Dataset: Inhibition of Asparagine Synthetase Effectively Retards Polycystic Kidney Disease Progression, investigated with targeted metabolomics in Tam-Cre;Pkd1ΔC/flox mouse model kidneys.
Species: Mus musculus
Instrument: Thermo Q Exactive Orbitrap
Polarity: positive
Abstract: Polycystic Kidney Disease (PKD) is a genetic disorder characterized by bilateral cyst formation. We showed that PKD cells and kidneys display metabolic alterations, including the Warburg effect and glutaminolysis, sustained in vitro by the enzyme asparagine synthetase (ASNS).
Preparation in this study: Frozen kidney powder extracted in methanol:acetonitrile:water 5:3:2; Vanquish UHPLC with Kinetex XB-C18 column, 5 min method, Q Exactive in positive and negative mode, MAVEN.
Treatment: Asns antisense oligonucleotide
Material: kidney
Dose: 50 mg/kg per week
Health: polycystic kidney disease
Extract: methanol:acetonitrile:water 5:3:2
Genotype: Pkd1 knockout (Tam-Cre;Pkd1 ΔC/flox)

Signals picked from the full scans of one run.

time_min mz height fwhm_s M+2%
2.80 114.074 2.1e5 2 -
2.80 142.097 1.5e5 1 -
2.80 120.056 1.4e5 2 -
2.80 174.090 1.4e5 2 -
2.80 200.093 1.3e5 2 -
2.80 117.066 1.2e5 2 -
2.80 376.342 1.2e5 3 -
2.80 137.082 1.1e5 2 -
2.80 149.095 1.0e5 2 -
2.80 311.256 9.8e4 3 -
2.80 108.056 9.3e4 2 -
2.80 160.074 1.7e5 2 -
2.80 148.087 1.4e5 3 -
2.80 190.109 1.4e5 2 -
2.80 420.368 1.1e5 2 -
2.80 68.049 1.0e5 5 -
2.80 188.093 9.5e4 2 -
2.81 74.096 1.1e6 31 -
2.81 111.020 8.3e5 23 -
2.82 355.282 1.2e6 4 -
2.82 350.326 8.9e5 4 -
2.82 333.300 2.2e5 4 -
2.82 399.358 9.7e4 5 -
2.82 559.131 7.2e4 2 -
2.82 554.176 3.0e5 2 24
2.82 371.101 1.2e5 1 -
2.83 450.379 3.2e5 2 -
2.84 123.079 9.3e5 2 -
2.84 96.068 3.2e5 2 -
2.84 80.051 1.7e5 4 -
2.85 111.522 6.8e4 5 -
2.85 110.071 1.4e6 4 -
2.85 122.071 6.6e5 1 -
2.85 136.087 4.3e5 2 -
2.85 115.050 3.1e5 4 -
2.85 135.079 1.7e5 2 -
2.86 286.229 1.4e5 2 -
2.86 269.226 8.2e4 2 -
2.86 795.574 7.4e4 4 -
2.87 126.103 1.1e6 8 -
2.87 112.087 6.8e5 3 -
2.87 99.092 4.0e5 8 -
2.87 70.065 3.9e5 1 -
2.87 113.107 3.6e5 4 -
2.87 151.098 3.5e5 9 -
2.87 101.108 2.5e5 2 -
2.87 125.107 2.2e5 1 -
2.87 130.134 7.0e4 3 -
2.87 739.511 1.9e5 13 -
2.87 530.324 9.5e4 3 -
2.88 176.120 9.0e4 2 -
2.91 110.522 2.3e5 14 -
2.91 232.182 1.1e5 2 -
2.91 628.500 1.0e5 4 -
2.92 584.473 3.0e5 2 -
2.93 87.092 1.1e6 3 -
2.93 738.507 4.4e5 12 -
2.93 180.124 1.0e5 4 -
2.93 208.156 8.8e4 1 -
2.93 589.429 6.8e4 4 -
2.93 256.263 3.3e5 2 -
2.93 312.362 6.8e4 11 -
2.93 540.447 5.3e5 4 -
2.93 545.403 1.5e5 4 -
2.94 96.068 2.9e5 3 -
2.96 496.421 1.0e6 4 4
2.96 752.559 5.8e5 31 12
2.96 501.376 4.0e5 4 -
2.96 480.426 8.8e4 2 -
2.96 716.552 7.4e4 2 -
2.96 452.395 1.0e6 4 4
2.96 457.350 9.8e5 4 -
2.97 282.279 1.9e5 2 -
2.97 672.526 9.4e4 2 -
2.97 408.368 1.2e6 4 4
2.97 413.324 7.2e5 4 -
2.97 391.342 2.1e5 4 -
2.97 436.400 1.3e5 4 -
2.98 369.297 5.8e5 4 -
2.98 364.342 4.5e5 5 -
2.98 628.500 1.8e5 2 -
2.98 390.358 7.4e4 2 -
2.99 140.082 1.6e6 1 -
2.99 96.068 2.7e5 1 -
2.99 151.098 1.9e5 2 -
2.99 392.373 9.8e4 4 -
3.00 330.246 3.9e5 2 -
3.00 589.429 7.0e4 2 -
3.01 202.078 8.0e5 12 -
3.01 584.473 2.6e5 2 -
3.01 151.098 2.4e5 1 -
3.02 540.447 3.7e5 2 -
3.02 545.403 1.1e5 2 -
3.02 111.522 7.2e4 3 -
3.03 768.554 1.0e6 29 -
3.03 411.740 7.0e4 4 -
3.03 496.421 4.4e5 2 -
3.03 501.376 2.2e5 2 -
3.03 456.405 1.1e5 9 -
3.03 614.078 7.4e4 2 -
